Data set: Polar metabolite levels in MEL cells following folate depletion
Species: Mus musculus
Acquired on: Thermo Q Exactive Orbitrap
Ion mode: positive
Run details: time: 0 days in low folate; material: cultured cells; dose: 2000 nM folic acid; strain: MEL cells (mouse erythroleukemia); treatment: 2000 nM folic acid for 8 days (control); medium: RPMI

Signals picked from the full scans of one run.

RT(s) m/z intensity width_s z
1177 662.731 6.9e4 6 -
1177 344.855 6.3e4 7 -
1177 534.786 1.3e5 7 -
1178 388.803 7.3e5 10 1
1178 428.796 4.3e5 7 1
1178 80.954 2.4e5 25 -
1178 574.804 2.3e5 10 -
1178 284.876 2.3e5 9 -
1178 218.895 2.1e5 12 -
1178 156.945 1.8e5 22 -
1178 222.917 1.6e5 13 -
1178 596.786 1.5e5 9 -
1178 240.886 1.2e5 12 -
1178 616.705 1.0e5 6 -
1178 144.936 9.0e4 7 -
1178 550.734 8.8e4 6 -
1178 718.723 8.5e4 7 -
1178 390.866 8.4e4 10 -
1178 696.740 7.8e4 7 -
1178 182.925 7.7e4 16 -
1178 490.758 7.1e4 6 1
1178 594.724 6.8e4 6 -
1179 450.804 2.7e5 10 -
1179 428.821 2.6e5 10 -
1180 366.821 6.8e5 10 1
1180 444.770 2.9e5 9 1
1180 244.883 2.8e5 14 -
1180 466.778 2.6e5 13 -
1180 510.742 2.2e5 9 1
1180 512.804 1.8e5 9 -
1180 488.760 1.5e5 8 -
1180 306.883 1.5e5 10 -
1180 612.760 1.3e5 10 -
1180 550.759 1.2e5 10 -
1180 712.715 1.1e5 7 -
1180 634.741 7.9e4 9 -
1180 650.716 7.8e4 7 -
1180 572.741 7.4e4 6 -
1180 610.696 7.1e4 9 -
1180 632.679 6.3e4 6 -
1180 576.802 6.2e4 10 -
1181 526.716 2.0e5 8 -
1181 178.903 2.0e5 23 -
1181 300.841 1.0e5 13 -
1181 304.862 8.3e4 10 -
1181 528.714 8.3e4 8 -
1181 286.835 6.5e4 10 -
1182 404.777 5.3e5 10 1
1183 590.778 2.6e5 12 -
1183 528.778 2.4e5 10 1
1183 504.735 2.0e5 10 -
1183 234.869 1.9e5 28 -
1183 628.734 1.8e5 12 -
1183 592.776 9.5e4 12 -
1183 462.742 8.6e4 8 -
1183 406.840 8.3e4 14 -
1183 468.776 7.8e4 9 -
1183 490.822 6.8e4 10 -
1183 626.670 6.1e4 6 -
1183 344.839 6.7e5 14 1
1183 444.795 4.2e5 14 1
1184 420.751 4.8e5 16 -
1184 340.803 2.9e5 14 -
1184 384.793 2.7e5 14 -
1184 542.690 2.0e5 10 -
1184 460.744 2.0e5 10 -
1184 422.749 1.8e5 14 -
1184 238.891 1.8e5 31 -
1184 176.866 1.7e5 19 -
1184 546.751 1.4e5 12 -
1184 766.645 1.3e5 12 -
1184 666.690 1.2e5 12 -
1184 566.733 1.1e5 12 -
1184 506.796 1.1e5 10 -
1184 484.750 1.1e5 16 -
1184 544.687 1.0e5 6 -
1184 728.690 9.7e4 13 -
1184 506.732 8.5e4 9 -
1184 630.732 7.1e4 10 -
1184 356.807 6.7e4 10 -
1184 424.812 6.5e4 17 -
1184 750.670 6.5e4 10 -
1184 688.670 6.1e4 7 -
1186 138.919 6.5e5 9 -
1186 582.708 1.6e5 16 -
1186 558.663 1.4e5 20 -
1186 604.689 8.6e4 10 -
1186 176.863 7.4e4 23 -
1186 478.716 7.4e4 9 -
1186 162.076 6.4e4 16 -
1187 322.857 4.5e5 20 1
1187 606.752 3.6e5 16 -
1187 498.726 3.3e5 20 -
1187 544.752 3.1e5 15 -
1187 262.855 2.7e5 19 -
1187 644.708 2.7e5 16 1
1187 162.905 2.2e5 19 -
1187 422.814 2.1e5 18 -
1187 520.709 2.0e5 15 -
1187 164.897 1.6e5 22 -
1187 302.809 1.6e5 19 -
1187 744.664 1.5e5 14 -
1187 746.662 7.2e4 14 -
1187 196.875 6.1e4 32 -
1187 400.767 3.8e5 19 -
1189 460.770 7.0e5 19 -
1189 560.726 4.0e5 19 1
1189 482.752 3.0e5 14 -
1189 462.768 2.6e5 19 -
1189 624.724 2.2e5 19 -
1189 536.682 1.7e5 19 1
1189 782.619 1.5e5 12 1
1189 500.724 1.4e5 16 -
1189 762.635 1.2e5 19 -
1189 320.836 1.2e5 25 -
1189 560.661 7.8e4 17 -
1189 720.617 7.7e4 16 -
1189 882.575 7.7e4 7 -
1189 522.707 7.6e4 14 -
1189 176.937 7.3e4 16 -
1190 622.726 4.7e5 19 -
1190 356.777 3.6e5 17 -
1190 176.868 3.6e5 17 -
1190 436.725 3.6e5 19 -
1190 660.682 2.9e5 17 1
1190 416.741 2.9e5 17 1
1190 176.883 2.6e5 17 -
1190 760.637 2.0e5 17 -
1190 598.681 1.8e5 20 -
1190 476.718 1.8e5 14 -
1190 608.751 1.4e5 14 -
1190 316.815 1.4e5 20 1
1190 429.239 1.1e5 22 -
1190 220.864 1.0e5 19 -
1190 682.663 9.7e4 17 -
1190 600.680 8.5e4 17 -
1190 584.706 7.5e4 16 -
1190 178.867 6.4e4 9 -
1190 438.723 1.5e5 20 -
1190 492.691 1.0e5 18 -
1190 524.768 8.7e4 17 -
1191 522.770 2.3e5 17 -
1191 576.635 7.9e4 19 -
1191 658.617 6.7e4 10 -
1191 860.593 6.7e4 15 -
1193 640.698 2.1e5 16 -
1193 514.700 2.1e5 17 -
1193 318.783 1.6e5 18 -
1193 140.917 1.5e5 23 -
1193 574.637 1.2e5 19 -
1193 538.680 9.7e4 16 -
1193 112.931 8.8e4 41 -
1193 178.865 7.0e4 17 -
1193 252.048 6.4e4 29 -
1194 138.919 7.6e5 9 -
1194 414.743 7.6e5 17 1
1194 476.744 7.4e5 17 1
1194 180.871 6.8e5 22 -
1194 370.753 6.7e5 18 -
1194 638.700 4.6e5 17 -
1194 576.700 3.1e5 17 -
1194 340.829 2.9e5 20 -
1194 676.655 2.8e5 16 -
1194 372.751 2.4e5 18 -
1194 538.744 2.2e5 17 -
1194 238.875 1.9e5 17 -
1194 452.699 1.9e5 16 -
1194 440.786 1.8e5 16 -
1194 336.810 1.7e5 22 -
1194 578.697 1.4e5 19 -
1194 678.653 1.4e5 17 -
1194 698.637 1.4e5 15 -
1194 332.788 1.4e5 22 -
1194 662.680 1.4e5 22 -
1194 614.654 1.3e5 19 -
1194 516.697 1.1e5 17 -
1194 380.783 1.0e5 16 -
1194 636.637 9.6e4 19 -
1194 540.742 9.5e4 19 -
1194 552.656 9.2e4 17 -
1194 800.592 9.0e4 19 -
1194 554.652 8.5e4 15 -
1194 494.689 8.3e4 12 -
1194 738.656 7.8e4 12 -
1194 778.609 7.6e4 17 -
1194 736.593 7.5e4 16 -
1194 700.635 7.2e4 17 -
1194 94.926 7.1e4 20 -
1194 152.920 6.8e4 15 -
1194 680.654 6.5e4 17 -
1194 580.700 6.4e4 6 -
1196 438.788 4.4e5 19 -
1196 194.877 4.3e5 34 -
1196 254.865 2.6e5 25 -
1196 250.843 2.6e5 23 -
1196 798.593 1.4e5 19 -
1196 280.827 1.1e5 18 -
1196 332.162 9.5e4 42 -
1196 236.838 9.4e4 20 -
1196 454.697 9.2e4 16 -
1196 418.756 7.7e4 20 -
1196 616.653 7.6e4 17 -
1199 250.051 7.2e5 51 1
1199 232.040 1.2e5 44 -
1199 280.844 6.7e4 23 -
1199 252.841 6.5e4 28 -
1200 198.898 2.7e5 26 -
1200 776.610 9.7e4 17 -
1200 277.094 8.1e4 35 -
1203 172.919 2.7e5 35 -
1203 243.980 1.5e5 45 -
1203 156.042 1.0e5 60 -
1203 198.923 8.3e4 47 -
1205 160.895 6.4e4 9 -
1209 176.884 8.2e4 10 -
1232 306.858 7.5e4 19 -
1235 250.891 1.1e5 33 -
